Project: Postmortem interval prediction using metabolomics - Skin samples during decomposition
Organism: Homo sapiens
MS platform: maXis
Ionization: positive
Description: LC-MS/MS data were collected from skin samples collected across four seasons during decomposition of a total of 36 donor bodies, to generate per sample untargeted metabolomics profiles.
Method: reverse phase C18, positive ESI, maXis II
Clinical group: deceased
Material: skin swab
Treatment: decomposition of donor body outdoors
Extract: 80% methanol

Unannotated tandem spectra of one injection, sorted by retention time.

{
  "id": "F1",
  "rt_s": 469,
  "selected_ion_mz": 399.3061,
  "ms2": [[189.1235, 117], [191.1125, 97], [219.1891, 58], [227.0893, 185], [267.1954, 84], [283.1439, 66], [289.2261, 64], [315.2221, 51], [337.3353, 61], [339.1046, 60], [345.2788, 51], [357.2903, 51], [363.2319, 82], [363.3659, 66], [381.2867, 98], [383.2916, 19], [383.3493, 117], [393.8268, 31], [397.2344, 60], [397.2937, 122], [397.3625, 76], [397.4423, 114], [399.3033, 999]]
}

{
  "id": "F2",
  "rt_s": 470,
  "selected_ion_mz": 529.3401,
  "ms2": [[91.0590, 88], [128.1161, 85], [135.0841, 80], [148.0550, 92], [151.1084, 84], [171.0297, 95], [177.0598, 153], [177.1620, 107], [189.1266, 126], [195.0491, 189], [195.0723, 82], [197.0775, 210], [223.0535, 227], [224.0700, 122], [227.1253, 129], [228.1947, 148], [245.1272, 347], [251.0553, 999], [269.0669, 546], [270.0695, 123], [325.1318, 510], [326.1337, 122], [339.2464, 103], [339.2908, 185], [340.2967, 80], [341.1133, 85], [354.1935, 84], [357.1704, 88], [381.1798, 193], [399.2130, 147], [485.3493, 88], [509.3905, 186], [510.3467, 142], [526.2990, 109], [527.3990, 103], [527.4504, 136]]
}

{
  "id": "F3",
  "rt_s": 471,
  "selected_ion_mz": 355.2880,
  "ms2": [[95.0183, 999], [122.0682, 439], [137.0980, 670], [163.1252, 646], [167.1491, 548], [177.1585, 524], [179.1762, 536], [181.1983, 463], [217.0700, 694], [244.2296, 731], [263.2094, 561], [279.2049, 536], [283.2533, 475], [308.3089, 622], [313.2886, 573], [313.3057, 683], [320.2856, 658], [331.3048, 853], [332.2917, 609], [333.2590, 561], [335.3362, 390], [337.3172, 524], [349.2651, 463], [349.3022, 463], [353.2097, 597], [353.2644, 743], [353.6720, 207]]
}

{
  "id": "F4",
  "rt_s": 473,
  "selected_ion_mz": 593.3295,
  "ms2": [[101.0571, 107], [133.1014, 70], [134.0899, 53], [167.0823, 55], [169.1082, 75], [175.1393, 70], [177.1122, 65], [181.1436, 62], [201.1330, 68], [207.1391, 64], [209.1930, 68], [221.1319, 53], [225.1163, 57], [253.0853, 57], [263.2074, 61], [264.2340, 76], [275.1833, 56], [277.2142, 82], [279.2570, 63], [285.2317, 56], [309.1931, 55], [313.3025, 68], [337.1092, 90], [422.3397, 72], [437.3640, 63], [479.1872, 81], [481.2109, 89], [537.1973, 57], [537.2433, 135], [573.4709, 61], [573.5356, 55], [575.4695, 65], [590.4056, 107], [590.4528, 55], [591.3086, 86], [593.3315, 999]]
}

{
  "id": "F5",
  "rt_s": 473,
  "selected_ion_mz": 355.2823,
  "ms2": [[95.0838, 102], [95.0943, 113], [107.0885, 88], [111.1282, 62], [131.0908, 143], [145.1020, 113], [147.0642, 187], [213.1726, 62], [222.0691, 115], [241.8093, 113], [283.2469, 171], [287.2494, 62], [313.2401, 113], [313.2794, 97], [314.2070, 127], [331.2678, 88], [331.2985, 187], [332.2750, 51], [335.0705, 28], [335.2910, 81], [335.3328, 90], [335.8055, 46], [336.3363, 88], [336.7812, 46], [337.3075, 81], [349.2796, 92], [353.2308, 148], [353.3074, 141], [355.2778, 999]]
}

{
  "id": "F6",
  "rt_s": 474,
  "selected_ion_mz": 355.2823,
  "ms2": [[85.1058, 297], [99.0620, 472], [107.0549, 553], [172.1528, 594], [199.1756, 527], [201.1266, 959], [219.2155, 621], [222.0565, 594], [247.2367, 810], [266.2611, 648], [279.2501, 216], [291.2091, 661], [301.1924, 553], [313.2767, 567], [318.3258, 756], [321.3141, 459], [325.2169, 513], [331.2935, 999], [335.3287, 702], [339.2649, 675]]
}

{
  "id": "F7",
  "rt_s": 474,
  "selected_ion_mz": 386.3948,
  "ms2": [[159.1149, 999], [177.1205, 389], [179.1302, 519], [203.1652, 175], [222.2268, 389], [237.2290, 366], [241.1731, 359], [243.2167, 465], [268.1668, 267], [273.2599, 381], [325.3008, 557], [327.1657, 473], [338.3698, 816], [350.3864, 160], [366.3796, 282], [367.3311, 206], [368.2824, 297], [368.3624, 595], [368.3892, 961], [369.1878, 122], [369.3669, 732], [370.2476, 214], [384.3238, 389], [384.3675, 252]]
}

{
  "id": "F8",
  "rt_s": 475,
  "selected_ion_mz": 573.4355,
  "ms2": [[96.0518, 53], [107.1377, 39], [117.0913, 44], [125.0942, 37], [135.1142, 35], [181.0906, 56], [193.0202, 57], [193.1887, 41], [214.1370, 43], [230.1510, 46], [259.1511, 31], [261.1101, 83], [262.2144, 52], [291.2074, 52], [321.1432, 52], [331.1383, 52], [333.1647, 70], [337.0928, 142], [337.2725, 34], [338.0810, 71], [338.1319, 50], [365.1209, 76], [365.1456, 90], [366.1320, 34], [377.3120, 44], [398.3906, 41], [432.3335, 41], [555.4616, 34], [558.3948, 46], [569.3152, 42], [570.3501, 37], [570.4158, 66], [570.4648, 33], [571.4128, 96], [571.4495, 113], [573.4332, 999]]
}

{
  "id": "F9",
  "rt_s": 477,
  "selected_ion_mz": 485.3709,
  "ms2": [[109.1014, 33], [123.0848, 7], [166.0889, 31], [181.1692, 23], [191.1420, 25], [199.1346, 29], [201.1106, 27], [201.1673, 36], [217.0727, 13], [228.1044, 39], [237.1549, 29], [241.1630, 36], [253.1634, 22], [257.1108, 36], [275.7380, 19], [277.1746, 38], [283.1921, 21], [347.1720, 10], [353.0774, 20], [403.2608, 34], [410.3488, 24], [421.3648, 29], [429.3465, 18], [446.2817, 19], [447.3289, 13], [447.4176, 39], [465.4316, 22], [482.3661, 24], [483.3272, 23], [483.3665, 26], [485.3771, 999]]
}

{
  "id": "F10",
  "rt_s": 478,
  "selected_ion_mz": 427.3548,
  "ms2": [[97.0988, 377], [111.1052, 437], [123.1198, 335], [153.1008, 329], [161.1309, 353], [174.1286, 299], [177.1656, 802], [179.1483, 293], [179.1796, 305], [187.1427, 724], [189.1542, 275], [191.1864, 311], [195.1383, 305], [205.1613, 407], [205.2016, 682], [210.1151, 275], [217.1952, 305], [226.1742, 329], [231.2187, 311], [241.1902, 509], [246.2364, 407], [247.1795, 275], [249.2231, 299], [257.2026, 305], [272.2284, 299], [286.2731, 287], [303.2290, 305], [327.2633, 365], [368.3249, 293], [381.3470, 305], [385.2961, 281], [393.3754, 317], [407.3190, 538], [407.3628, 855], [409.3372, 299], [425.3417, 999]]
}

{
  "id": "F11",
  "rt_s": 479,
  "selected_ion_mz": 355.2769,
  "ms2": [[94.9861, 104], [95.0909, 133], [111.0892, 78], [135.0810, 64], [139.1009, 19], [143.0988, 131], [222.0425, 107], [223.0341, 21], [223.0610, 92], [243.1907, 86], [283.2030, 85], [283.2585, 62], [313.2870, 40], [331.3009, 321], [332.2546, 81], [334.3004, 64], [335.2939, 73], [337.1826, 66], [337.2449, 66], [337.2857, 88], [337.3200, 173], [338.3370, 52], [349.2516, 64], [353.2967, 105], [355.2802, 999]]
}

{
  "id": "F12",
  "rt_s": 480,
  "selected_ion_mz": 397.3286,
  "ms2": [[91.0448, 57], [95.0924, 64], [131.0894, 39], [133.0963, 45], [145.0973, 91], [146.1001, 89], [159.0704, 54], [173.1382, 68], [176.1128, 63], [185.1350, 51], [193.1259, 70], [199.1279, 51], [213.1764, 72], [217.1680, 79], [221.2098, 42], [226.1686, 34], [257.1866, 60], [261.0965, 69], [273.1103, 65], [289.1712, 76], [293.2173, 17], [297.2855, 48], [311.2719, 70], [321.3056, 47], [329.3157, 47], [338.1213, 37], [350.1901, 42], [377.3422, 70], [380.3237, 58], [381.2840, 56], [395.1950, 77], [395.2879, 40], [395.3690, 101], [397.3239, 999]]
}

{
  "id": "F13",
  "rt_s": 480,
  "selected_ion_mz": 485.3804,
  "ms2": [[107.0662, 201], [149.0626, 271], [161.1281, 134], [170.1532, 171], [195.0953, 218], [213.1626, 181], [228.1285, 191], [233.0485, 235], [239.2450, 181], [243.1785, 235], [246.2232, 148], [255.2322, 184], [274.2569, 97], [290.2402, 141], [305.1359, 137], [310.2259, 131], [323.2830, 84], [369.2064, 151], [389.2046, 97], [397.0890, 168], [410.3448, 164], [419.3669, 60], [424.3441, 44], [442.3395, 107], [445.3054, 141], [464.3995, 107], [466.4066, 205], [470.3707, 205], [470.4319, 84], [482.4112, 221], [483.2901, 164], [483.3376, 181], [483.3652, 258], [485.3876, 999]]
}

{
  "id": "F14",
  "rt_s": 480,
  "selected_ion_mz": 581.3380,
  "ms2": [[105.0723, 341], [133.0718, 335], [161.1360, 298], [167.0387, 323], [175.1494, 385], [179.1767, 341], [193.0150, 385], [216.9854, 354], [221.1892, 242], [223.0117, 347], [223.8427, 261], [230.1577, 366], [262.2421, 285], [264.1638, 310], [267.1576, 682], [275.1916, 329], [286.2902, 254], [305.1180, 360], [309.1548, 248], [309.2356, 304], [326.1674, 236], [337.0784, 651], [351.1520, 273], [381.0950, 329], [381.1620, 273], [436.3361, 285], [450.2048, 261], [479.2519, 304], [481.2910, 441], [534.4216, 347], [566.4047, 391], [575.2068, 292], [578.4913, 279], [579.3411, 248], [579.4647, 999], [579.5372, 279]]
}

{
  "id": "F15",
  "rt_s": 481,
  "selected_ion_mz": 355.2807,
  "ms2": [[115.0573, 124], [124.0790, 117], [167.1447, 150], [170.1250, 185], [254.2645, 150], [279.2317, 96], [280.2442, 145], [285.2634, 87], [297.2447, 74], [331.3006, 135], [332.2833, 128], [353.2875, 226], [355.2833, 999]]
}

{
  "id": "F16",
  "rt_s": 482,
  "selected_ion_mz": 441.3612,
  "ms2": [[97.1016, 190], [99.0107, 236], [121.1011, 197], [166.7946, 177], [169.1273, 160], [173.0869, 174], [175.1492, 190], [177.1177, 177], [179.1848, 197], [197.1200, 190], [205.1548, 160], [221.1532, 206], [229.2006, 229], [233.0945, 183], [235.2062, 167], [243.1356, 262], [247.1633, 174], [252.1546, 160], [281.0958, 170], [281.1930, 164], [283.2881, 157], [311.2166, 177], [325.2582, 160], [326.2813, 180], [331.2664, 190], [401.2740, 170], [403.3292, 164], [421.2209, 164], [421.3419, 213], [422.3621, 272], [423.3119, 233], [424.9186, 157], [425.3439, 160], [438.3386, 288], [439.3556, 901], [441.3590, 999]]
}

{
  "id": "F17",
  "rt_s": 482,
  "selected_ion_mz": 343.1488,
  "ms2": [[91.0599, 134], [99.0349, 98], [105.0303, 230], [119.0379, 79], [163.0744, 999], [164.0820, 205], [173.1026, 64], [183.1658, 43], [270.2854, 94], [283.2224, 103], [307.1885, 115], [309.3628, 32], [323.3276, 51], [327.2416, 94], [341.2671, 201]]
}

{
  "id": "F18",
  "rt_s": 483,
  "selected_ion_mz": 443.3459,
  "ms2": [[109.0944, 246], [117.0730, 205], [123.1105, 297], [149.1348, 237], [150.1393, 265], [159.0589, 214], [163.1004, 205], [179.0710, 246], [181.0953, 233], [230.8800, 274], [245.1469, 210], [245.1893, 205], [253.1826, 201], [259.1737, 246], [264.1848, 292], [283.2502, 246], [288.2390, 214], [300.2749, 306], [303.2318, 246], [309.1438, 205], [314.2100, 210], [315.0831, 219], [316.2806, 297], [347.2842, 329], [369.2976, 201], [389.1416, 479], [423.3674, 205], [425.2807, 342], [425.3427, 429], [427.3619, 506], [440.3354, 287], [441.2286, 214], [441.2621, 210], [441.3033, 329], [441.3616, 561], [443.3401, 999]]
}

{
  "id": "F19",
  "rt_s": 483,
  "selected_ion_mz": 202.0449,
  "ms2": [[202.0465, 999], [202.0770, 233]]
}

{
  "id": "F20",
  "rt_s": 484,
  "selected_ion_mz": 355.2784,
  "ms2": [[96.0906, 125], [101.0464, 153], [130.0917, 148], [147.1172, 232], [167.1701, 35], [189.1552, 98], [194.7716, 35], [218.9131, 136], [222.0542, 200], [233.0667, 139], [233.1911, 162], [252.2085, 35], [267.2544, 122], [279.2354, 101], [294.2894, 46], [298.2430, 168], [299.2370, 104], [313.2126, 145], [313.2786, 263], [314.1186, 52], [314.2834, 145], [331.3101, 255], [332.3016, 81], [353.2181, 64], [353.3000, 139], [353.3254, 107], [355.2743, 999]]
}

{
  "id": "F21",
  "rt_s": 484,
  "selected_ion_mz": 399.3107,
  "ms2": [[125.1353, 149], [163.1249, 163], [187.0928, 130], [195.1155, 114], [211.1097, 85], [242.2001, 130], [255.1794, 133], [291.2619, 114], [292.1125, 52], [296.7599, 28], [321.2711, 109], [351.2098, 102], [369.3198, 71], [382.3429, 83], [383.2828, 125], [397.1620, 69], [397.2953, 92], [397.3257, 168], [397.3461, 133], [397.7510, 43], [399.3051, 999]]
}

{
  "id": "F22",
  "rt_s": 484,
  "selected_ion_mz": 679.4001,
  "ms2": [[115.0697, 105], [115.0834, 90], [117.0946, 158], [173.1239, 118], [175.0920, 107], [175.1340, 272], [193.1424, 115], [195.1542, 110], [221.2219, 101], [229.0299, 186], [233.1732, 148], [262.1895, 75], [273.6940, 84], [295.0639, 95], [298.3159, 90], [311.2971, 105], [313.2465, 89], [323.1383, 108], [337.0344, 145], [337.1031, 228], [338.0706, 133], [349.2793, 75], [353.0560, 89], [365.0868, 210], [365.1374, 941], [366.1420, 281], [385.3668, 84], [421.1564, 75], [445.2409, 114], [471.2940, 167], [477.2433, 75], [549.2065, 83], [567.3060, 90], [601.4340, 81], [677.4205, 169], [679.4003, 999]]
}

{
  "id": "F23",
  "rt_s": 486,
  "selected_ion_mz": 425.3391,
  "ms2": [[95.0734, 159], [101.0403, 113], [109.0969, 201], [123.1171, 122], [161.1376, 108], [171.1196, 142], [175.1443, 118], [180.9875, 431], [181.0939, 120], [181.9959, 98], [187.1021, 118], [201.1242, 105], [201.1381, 142], [203.1698, 176], [205.1719, 98], [217.1915, 130], [219.0594, 115], [219.1163, 166], [219.2132, 127], [231.2117, 120], [233.1553, 130], [233.2275, 166], [241.2022, 152], [245.2157, 100], [253.1397, 132], [257.2317, 113], [287.1473, 103], [293.1143, 159], [297.2177, 98], [309.2167, 122], [321.2620, 105], [329.2626, 142], [367.1860, 130], [423.2682, 118], [423.3242, 999], [425.3374, 546]]
}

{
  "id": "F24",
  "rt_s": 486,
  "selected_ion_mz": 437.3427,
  "ms2": [[123.1106, 26], [133.0929, 34], [149.1018, 40], [152.1066, 36], [160.1180, 38], [171.1153, 37], [175.0950, 26], [186.1104, 28], [188.1550, 32], [191.1847, 30], [201.1368, 26], [215.1745, 36], [217.1176, 40], [227.1286, 34], [227.1866, 42], [248.1898, 49], [253.1604, 33], [258.2301, 27], [269.1484, 30], [275.2506, 40], [278.1801, 36], [278.2470, 33], [281.1759, 39], [299.2362, 32], [336.2286, 30], [350.3020, 28], [368.2758, 30], [377.2402, 34], [395.2924, 28], [413.3096, 27], [419.3137, 67], [419.3589, 27], [420.3450, 30], [421.3125, 28], [421.3722, 36], [437.3409, 999]]
}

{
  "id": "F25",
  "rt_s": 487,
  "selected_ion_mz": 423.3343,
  "ms2": [[81.0697, 154], [104.8876, 140], [140.0975, 250], [162.9765, 166], [164.1526, 215], [171.1378, 154], [177.0878, 175], [177.1599, 146], [179.1595, 105], [179.1768, 186], [180.9857, 507], [224.1532, 239], [226.1078, 163], [231.2125, 163], [237.0384, 111], [238.0494, 128], [239.1369, 125], [243.1789, 184], [245.2321, 245], [255.2056, 134], [267.2168, 352], [270.2213, 207], [281.2064, 117], [285.2206, 122], [296.2678, 146], [305.2468, 160], [311.1257, 218], [350.1988, 163], [354.2558, 149], [367.1920, 128], [387.3249, 102], [405.3211, 186], [405.3577, 213], [421.3168, 387], [421.3507, 387], [423.3315, 999]]
}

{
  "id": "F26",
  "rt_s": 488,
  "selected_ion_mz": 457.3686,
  "ms2": [[97.0987, 216], [160.1240, 422], [167.1440, 252], [178.1418, 299], [197.1289, 211], [217.0781, 273], [217.2065, 185], [219.1587, 247], [221.1970, 242], [225.1325, 283], [231.1328, 237], [231.2219, 407], [248.2381, 252], [267.2020, 196], [273.1670, 252], [285.2134, 160], [297.1804, 278], [300.1960, 216], [301.2296, 623], [303.2435, 201], [315.1422, 350], [321.2915, 314], [395.3550, 340], [413.3969, 283], [419.3079, 216], [421.3600, 170], [437.2891, 237], [437.3268, 283], [437.4323, 196], [438.3387, 567], [439.3659, 999], [440.3527, 170], [442.3277, 407], [455.3335, 453], [455.3626, 355], [455.4057, 237]]
}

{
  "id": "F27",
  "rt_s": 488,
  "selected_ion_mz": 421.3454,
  "ms2": [[123.1260, 104], [137.0967, 88], [139.1040, 61], [159.1281, 90], [161.1362, 56], [163.9551, 97], [167.0657, 72], [169.1303, 93], [177.1220, 198], [180.9188, 60], [180.9845, 110], [186.1051, 96], [187.1215, 72], [195.1410, 64], [199.0113, 53], [199.2333, 93], [215.1569, 58], [229.1994, 85], [231.2133, 68], [237.0465, 64], [241.1969, 78], [243.1718, 89], [243.2071, 182], [267.1658, 68], [267.2133, 61], [269.2278, 111], [275.1935, 81], [277.2187, 53], [283.2493, 83], [311.2214, 60], [337.2228, 71], [352.2861, 97], [395.2209, 65], [404.2916, 54], [419.3167, 65], [421.3494, 999]]
}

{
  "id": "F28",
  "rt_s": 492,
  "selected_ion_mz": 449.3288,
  "ms2": [[126.0590, 666], [158.1112, 455], [177.1239, 488], [190.1528, 344], [233.2277, 522], [239.1108, 366], [239.1427, 455], [248.2499, 522], [279.2420, 622], [319.2003, 999], [346.9301, 178], [397.3671, 466], [411.3505, 488], [413.3318, 655], [415.3728, 944], [416.3186, 122], [416.3788, 522], [433.2356, 377], [433.3326, 466], [433.3970, 533], [434.3610, 366], [447.3206, 955]]
}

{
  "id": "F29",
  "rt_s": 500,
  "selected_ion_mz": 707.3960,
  "ms2": [[81.0759, 43], [115.0778, 185], [117.0952, 116], [133.0882, 57], [157.1026, 58], [175.0588, 42], [175.1310, 248], [231.0769, 39], [233.1743, 134], [242.1521, 51], [262.1749, 38], [262.1948, 75], [289.1830, 47], [291.2247, 137], [291.7244, 56], [292.2209, 40], [298.2231, 44], [309.2271, 53], [314.0013, 40], [320.2272, 39], [349.2662, 80], [365.0867, 38], [365.1420, 124], [366.1312, 49], [367.2661, 71], [399.3013, 40], [425.3183, 60], [483.3452, 63], [515.3486, 46], [541.4064, 73], [600.4402, 51], [651.3286, 84], [704.5377, 69], [705.3643, 90], [705.4822, 44], [707.4005, 999]]
}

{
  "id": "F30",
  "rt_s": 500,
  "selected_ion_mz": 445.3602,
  "ms2": [[112.1226, 289], [123.1193, 343], [127.1453, 385], [153.0869, 421], [167.0762, 385], [171.0827, 355], [179.0764, 301], [180.1805, 433], [183.1988, 313], [201.1648, 361], [207.1795, 337], [211.2056, 319], [229.1343, 295], [233.0711, 325], [239.1698, 301], [248.2345, 409], [259.0403, 439], [274.2245, 301], [287.2066, 343], [315.0852, 409], [317.2548, 319], [357.2979, 307], [373.2657, 289], [381.3422, 283], [389.1602, 367], [395.3112, 313], [409.2949, 319], [409.3635, 301], [426.3381, 283], [427.3523, 614], [428.3589, 433], [429.3687, 470], [431.2953, 343], [443.3174, 999], [443.3934, 283], [445.3645, 343]]
}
